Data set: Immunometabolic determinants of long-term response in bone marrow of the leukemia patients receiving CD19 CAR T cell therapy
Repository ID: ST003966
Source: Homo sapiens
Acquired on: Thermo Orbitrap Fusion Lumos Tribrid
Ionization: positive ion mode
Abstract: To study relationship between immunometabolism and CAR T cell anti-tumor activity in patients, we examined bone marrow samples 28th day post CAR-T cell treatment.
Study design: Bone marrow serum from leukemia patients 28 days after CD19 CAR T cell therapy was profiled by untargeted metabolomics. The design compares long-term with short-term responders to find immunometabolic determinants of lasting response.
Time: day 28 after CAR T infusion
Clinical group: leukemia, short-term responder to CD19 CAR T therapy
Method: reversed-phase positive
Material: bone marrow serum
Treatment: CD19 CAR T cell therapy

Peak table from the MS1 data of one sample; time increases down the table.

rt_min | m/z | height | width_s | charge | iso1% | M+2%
10.58 | 564.421 | 1.0e6 | 6 | - | - | -
10.58 | 350.290 | 9.7e5 | 12 | - | - | -
10.58 | 793.594 | 8.9e5 | 20 | - | - | -
10.58 | 886.496 | 7.8e5 | 13 | 1 | 90 | -
10.59 | 508.340 | 5.2e6 | 10 | 1 | 33 | -
10.59 | 334.912 | 1.0e6 | 23 | - | - | -
10.59 | 380.337 | 9.7e5 | 7 | - | - | -
10.59 | 293.886 | 9.6e5 | 24 | - | - | -
10.59 | 394.316 | 8.3e5 | 10 | - | - | -
10.60 | 292.888 | 8.5e5 | 24 | - | - | -
10.60 | 464.314 | 8.3e5 | 5 | - | - | -
10.60 | 679.449 | 7.8e5 | 7 | - | - | -
10.61 | 144.982 | 5.1e6 | 17 | - | - | -
10.62 | 144.957 | 6.1e6 | 27 | - | - | -
10.62 | 123.080 | 4.2e6 | 9 | - | - | -
10.62 | 885.494 | 1.2e6 | 20 | - | - | -
10.62 | 615.456 | 1.1e6 | 6 | - | - | -
10.62 | 862.494 | 1.1e6 | 15 | - | - | -
10.62 | 801.040 | 8.9e5 | 4 | - | - | -
10.62 | 468.309 | 8.2e5 | 4 | - | - | -
10.63 | 710.516 | 1.1e6 | 5 | 2 | 69 | -
10.63 | 697.482 | 8.7e5 | 4 | - | - | -
10.63 | 501.394 | 8.7e5 | 3 | - | - | -
10.63 | 678.272 | 8.5e5 | 5 | - | - | -
10.63 | 813.684 | 7.9e5 | 8 | - | - | -
10.64 | 664.458 | 9.7e5 | 8 | - | - | -
10.64 | 763.528 | 8.1e5 | 7 | - | - | -
10.65 | 542.408 | 9.4e5 | 7 | - | - | -
10.65 | 237.222 | 8.5e5 | 2 | - | - | -
10.65 | 768.553 | 8.1e5 | 10 | - | - | -
10.66 | 178.289 | 4.8e6 | 4 | - | - | -
10.66 | 572.380 | 8.8e5 | 2 | - | - | -
10.66 | 724.502 | 7.6e5 | 9 | - | - | -
10.67 | 570.356 | 3.9e6 | 7 | 1 | 38 | -
10.67 | 768.588 | 1.4e6 | 44 | 1 | 41 | -
10.67 | 751.519 | 1.1e6 | 13 | - | - | -
10.67 | 829.555 | 9.8e5 | 17 | - | - | -
10.67 | 812.538 | 9.1e5 | 9 | - | - | -
10.68 | 336.311 | 3.1e6 | 3 | - | - | -
10.68 | 463.131 | 1.8e6 | 2 | - | - | -
